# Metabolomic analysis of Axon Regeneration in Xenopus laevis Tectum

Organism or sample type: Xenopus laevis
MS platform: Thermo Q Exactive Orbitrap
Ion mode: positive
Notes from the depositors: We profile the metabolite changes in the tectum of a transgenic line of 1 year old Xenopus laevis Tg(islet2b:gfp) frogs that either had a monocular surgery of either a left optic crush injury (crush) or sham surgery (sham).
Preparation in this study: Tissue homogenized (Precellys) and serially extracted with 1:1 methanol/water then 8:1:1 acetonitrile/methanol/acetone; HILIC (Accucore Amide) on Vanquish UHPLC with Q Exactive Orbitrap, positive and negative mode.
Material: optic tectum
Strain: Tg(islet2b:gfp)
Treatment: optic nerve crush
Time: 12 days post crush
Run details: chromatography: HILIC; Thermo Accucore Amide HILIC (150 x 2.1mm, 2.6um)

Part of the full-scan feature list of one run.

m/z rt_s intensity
217.104 91 1.3e6
263.088 91 1.3e6
488.356 91 1.3e6
566.343 91 1.2e6
349.182 91 1.2e6
365.156 91 1.1e6
353.144 91 1.1e6
440.408 91 1.1e6
610.370 91 1.1e6
233.200 91 1.1e6
321.130 91 1.1e6
324.150 91 1.1e6
620.435 91 9.8e5
212.149 91 9.6e5
460.268 91 9.3e5
522.317 91 9.2e5
421.316 91 9.2e5
393.208 91 9.2e5
393.285 91 9.1e5
483.164 91 8.7e5
430.242 91 8.7e5
664.461 91 8.5e5
409.182 91 8.1e5
328.232 91 8.1e5
346.309 91 8.0e5
118.086 91 8.0e5
125.107 91 7.9e5
698.422 91 7.6e5
277.104 91 7.2e5
453.208 91 7.0e5
203.175 91 6.8e5
87.092 91 6.7e5
228.268 91 6.7e5
118.123 91 6.6e5
195.122 91 6.5e5
444.330 91 6.4e5
478.291 91 6.3e5
708.487 91 6.2e5
345.230 91 6.1e5
348.325 91 5.7e5
318.278 91 5.7e5
326.377 91 5.5e5
641.364 91 5.5e5
240.180 91 5.5e5
239.148 91 5.4e5
597.338 91 5.4e5
493.312 91 5.3e5
273.166 91 5.1e5
342.335 91 5.1e5
116.107 91 5.0e5
277.113 91 5.0e5
468.440 91 5.0e5
314.304 91 4.9e5
95.061 91 4.9e5
312.289 91 4.8e5
132.102 91 4.8e5
208.117 91 4.8e5
352.181 91 4.7e5
366.291 91 4.6e5
437.234 91 4.5e5
416.226 91 4.4e5
438.377 91 4.4e5
482.403 91 4.4e5
568.340 91 4.3e5
587.273 91 4.2e5
220.090 91 4.1e5
296.294 91 4.0e5
313.320 91 3.9e5
742.448 91 3.9e5
512.414 91 3.8e5
498.398 91 3.8e5
141.138 91 3.7e5
372.258 91 3.7e5
454.372 91 3.6e5
139.123 91 3.6e5
675.325 91 3.5e5
123.079 91 3.5e5
685.390 91 3.5e5
786.474 91 3.5e5
526.430 91 3.4e5
631.299 91 3.4e5
497.234 91 3.4e5
537.338 91 3.4e5
338.260 91 3.4e5
527.273 91 3.4e5
719.351 91 3.3e5
81.045 91 3.2e5
394.351 91 3.2e5
509.286 91 3.1e5
571.299 91 3.1e5
424.362 91 3.1e5
564.357 91 3.0e5
270.278 91 3.0e5
233.078 91 3.0e5
368.424 91 3.0e5
543.247 91 3.0e5
337.145 91 3.0e5
132.003 91 2.9e5
268.211 91 2.9e5
100.112 91 2.9e5
483.247 91 2.9e5
308.242 91 2.8e5
111.092 91 2.8e5
434.265 91 2.8e5
570.455 91 2.8e5
285.327 91 2.7e5
271.273 91 2.7e5
440.357 91 2.7e5
119.118 91 2.7e5
299.305 91 2.7e5
121.016 91 2.7e5
285.289 91 2.7e5
75.100 91 2.6e5
449.286 91 2.6e5
659.581 91 2.6e5
340.320 91 2.5e5
242.283 91 2.5e5
729.416 91 2.5e5
581.364 91 2.4e5
179.063 91 2.4e5
283.174 91 2.4e5
387.086 91 2.3e5
144.982 91 2.3e5
219.094 91 2.3e5
69.045 91 2.3e5
541.260 91 2.3e5
258.278 91 2.2e5
380.336 91 2.2e5
763.377 91 2.2e5
400.304 91 2.2e5
462.348 91 2.2e5
342.101 91 2.2e5
443.333 91 2.1e5
173.078 91 2.1e5
453.166 91 2.1e5
516.388 91 2.1e5
540.445 91 2.0e5
416.284 91 2.0e5
614.481 91 2.0e5
173.107 91 2.0e5
415.302 91 2.0e5
796.539 91 2.0e5
449.347 91 2.0e5
399.249 91 1.9e5
410.346 91 1.9e5
398.240 91 1.9e5
356.315 91 1.9e5
158.154 91 1.9e5
444.307 91 1.9e5
542.424 91 1.9e5
270.315 91 1.8e5
91.054 91 1.8e5
71.082 91 1.8e5
396.331 91 1.8e5
615.325 91 1.8e5
429.317 91 1.8e5
160.133 91 1.8e5
195.149 91 1.8e5
554.315 91 1.8e5
296.242 91 1.8e5
366.320 91 1.7e5
465.260 91 1.7e5
374.340 91 1.7e5
658.507 91 1.7e5
429.371 91 1.7e5
280.190 91 1.7e5
272.294 91 1.6e5
460.310 91 1.6e5
625.390 91 1.6e5
202.180 91 1.6e5
479.358 91 1.6e5
477.342 91 1.6e5
299.120 91 1.6e5
644.492 91 1.5e5
302.283 91 1.5e5
405.052 91 1.5e5
499.221 91 1.5e5
87.703 91 1.5e5
474.268 91 1.4e5
439.221 91 1.4e5
130.159 91 1.4e5
586.450 91 1.4e5
525.286 91 1.4e5
946.773 91 1.4e5
186.185 91 1.4e5
753.516 91 1.3e5
206.102 91 1.3e5
473.343 91 1.3e5
250.200 91 1.3e5
680.478 91 1.3e5
550.349 91 1.3e5
368.351 91 1.3e5
313.197 91 1.2e5
391.192 91 1.2e5
459.327 91 1.2e5
277.077 91 1.2e5
709.512 91 1.2e5
411.161 91 1.2e5
150.127 91 1.1e5
331.208 91 1.1e5
577.369 91 1.1e5
517.369 91 1.1e5
122.096 91 1.1e5
703.377 91 1.1e5
645.495 91 1.1e5
425.286 91 1.1e5
536.364 91 1.1e5
635.411 91 1.0e5
518.309 91 1.0e5
362.304 91 1.0e5
386.237 91 1.0e5
489.317 91 1.0e5
222.169 91 1.0e5
210.133 91 9.9e4
303.140 91 9.8e4
698.533 91 9.7e4
347.166 91 9.7e4
659.351 91 9.7e4
340.392 91 9.6e4
531.385 91 9.5e4
790.586 91 9.4e4
376.356 91 9.3e4
440.409 97 1.3e6
212.149 97 1.3e6
460.268 97 1.2e6
195.122 97 1.1e6
240.180 97 9.6e5
81.045 97 8.5e5
123.055 97 6.9e5
208.117 97 6.6e5
123.079 97 5.9e5
416.227 97 5.4e5
337.145 97 5.4e5
132.003 97 4.8e5
299.305 97 3.7e5
468.440 97 3.7e5
219.095 97 2.9e5
148.096 97 2.8e5
429.372 97 2.4e5
449.347 97 2.4e5
708.509 97 2.3e5
230.247 97 2.0e5
206.102 97 1.9e5
252.143 97 1.9e5
462.297 97 1.9e5
560.326 97 1.7e5
210.133 97 1.7e5
422.383 97 1.2e5
90.092 97 1.2e5
132.102 98 1.4e6
522.318 98 1.4e6
116.107 98 1.3e6
139.123 98 1.3e6
277.113 98 1.3e6
328.232 98 1.3e6
273.166 98 1.2e6
326.377 98 1.2e6
318.278 98 1.2e6
553.312 98 1.2e6
314.304 98 1.2e6
239.148 98 1.2e6
597.338 98 1.2e6
393.285 98 1.1e6
698.422 98 1.1e6
421.316 98 1.1e6
444.331 98 1.1e6
141.138 98 1.1e6
437.235 98 1.1e6
664.461 98 1.1e6
587.273 98 1.0e6
220.090 98 1.0e6
641.365 98 9.9e5
493.312 98 9.7e5
631.299 98 9.3e5
312.289 98 9.2e5
296.294 98 9.0e5
478.292 98 8.9e5
483.164 98 8.8e5
509.286 98 8.7e5
708.487 98 8.5e5
348.325 98 8.3e5
481.261 98 8.2e5
675.325 98 8.1e5
430.242 98 8.0e5
313.320 98 7.9e5
685.391 98 7.9e5
100.112 98 7.8e5
270.278 98 7.8e5
242.284 98 7.6e5
543.247 98 7.6e5
119.118 98 7.6e5
69.045 98 7.4e5
527.273 98 7.2e5
537.338 98 7.1e5
541.261 98 6.8e5
144.982 98 6.7e5
372.258 98 6.6e5
449.286 98 6.6e5
482.404 98 6.6e5
155.144 98 6.5e5
366.291 98 6.5e5
233.078 98 6.3e5
271.274 98 6.2e5
160.133 98 6.1e5
371.091 98 6.1e5
368.424 98 6.0e5
571.299 98 6.0e5
258.278 98 6.0e5
338.260 98 5.9e5
153.138 98 5.9e5
483.247 98 5.7e5
268.211 98 5.6e5
742.448 98 5.6e5
512.414 98 5.5e5
438.378 98 5.5e5
188.164 98 5.4e5
111.092 98 5.4e5
468.388 98 5.4e5
285.289 98 5.3e5
251.185 98 5.2e5
398.240 98 5.2e5
729.417 98 5.2e5
719.352 98 5.1e5
182.190 98 5.1e5
526.430 98 5.1e5
325.154 98 4.8e5
130.159 98 4.8e5
129.138 98 4.8e5
340.320 98 4.7e5
308.242 98 4.7e5
454.373 98 4.5e5
752.514 98 4.5e5
581.364 98 4.3e5
462.348 98 4.3e5
400.305 98 4.2e5
786.474 98 4.2e5
193.181 98 4.1e5
424.362 98 4.1e5
179.063 98 4.1e5
270.315 98 4.1e5
570.456 98 4.0e5
196.206 98 4.0e5
81.988 98 4.0e5
356.315 98 4.0e5
91.054 98 4.0e5
499.221 98 4.0e5
615.325 98 4.0e5
330.314 98 4.0e5
331.208 98 3.9e5
374.341 98 3.9e5
556.440 98 3.9e5
173.107 98 3.9e5
434.266 98 3.8e5
121.016 98 3.8e5
380.336 98 3.7e5
416.284 98 3.7e5
283.174 98 3.7e5
763.378 98 3.7e5
127.123 98 3.6e5
121.974 98 3.6e5
394.352 98 3.5e5
410.347 98 3.5e5
465.260 98 3.5e5
547.359 98 3.5e5
443.333 98 3.4e5
301.074 98 3.4e5
174.149 98 3.4e5
368.351 98 3.4e5
140.068 98 3.4e5
600.467 98 3.4e5
484.383 98 3.3e5
625.390 98 3.2e5
498.398 98 3.2e5
453.166 98 3.2e5
195.149 98 3.2e5
525.287 98 3.2e5
202.180 98 3.1e5
312.362 98 3.1e5
487.359 98 3.1e5
172.169 98 3.1e5
659.351 98 3.1e5
440.357 98 3.1e5
405.260 98 3.1e5
387.086 98 3.0e5
399.249 98 3.0e5
114.128 98 3.0e5
396.331 98 3.0e5
146.980 98 3.0e5
700.419 98 3.0e5
158.154 98 3.0e5
150.127 98 2.9e5
71.082 98 2.9e5
473.344 98 2.9e5
254.284 98 2.8e5
585.287 98 2.8e5
302.284 98 2.8e5
280.190 98 2.8e5
342.211 98 2.8e5
533.344 98 2.7e5
479.358 98 2.7e5
